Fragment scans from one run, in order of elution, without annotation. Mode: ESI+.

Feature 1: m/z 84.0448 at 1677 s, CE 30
84.0448=100
81.1119=50
53.0458=49
57.9006=45

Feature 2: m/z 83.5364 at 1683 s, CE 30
72.0281=100
71.5772=79

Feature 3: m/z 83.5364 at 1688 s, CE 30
56.0497=100

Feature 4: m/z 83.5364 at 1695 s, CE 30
57.3076=100
72.0278=99
69.9753=97
57.9977=96
63.2801=91

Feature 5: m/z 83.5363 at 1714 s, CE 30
51.9865=100
61.4682=90

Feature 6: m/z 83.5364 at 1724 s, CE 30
58.9651=100
68.7322=89

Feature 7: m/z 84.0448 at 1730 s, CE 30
84.0445=100
53.1568=45
74.3203=41
64.7458=40

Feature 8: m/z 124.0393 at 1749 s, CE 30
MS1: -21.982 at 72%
124.0393=100
96.0441=7
66.1612=5
75.1309=5

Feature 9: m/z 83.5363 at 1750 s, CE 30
71.7636=100

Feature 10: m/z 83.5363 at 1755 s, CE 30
73.6142=100
51.4184=100

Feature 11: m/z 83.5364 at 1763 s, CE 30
64.5395=100
56.8141=87
60.1287=85

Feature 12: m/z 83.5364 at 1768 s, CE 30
60.1562=100
68.8054=91
75.4938=86

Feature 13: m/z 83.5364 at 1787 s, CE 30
54.1027=100
67.2423=71
78.3954=68
62.6588=67

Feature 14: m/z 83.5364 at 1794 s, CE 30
52.8062=100
76.1830=97

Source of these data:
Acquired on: Thermo Q Exactive Orbitrap
Sample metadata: run type: pooled QC; chromatography: Reversed phase; Thermo Hypersil GOLD aQ (100 x 2.1mm,1.9um); material: Feces
Dataset: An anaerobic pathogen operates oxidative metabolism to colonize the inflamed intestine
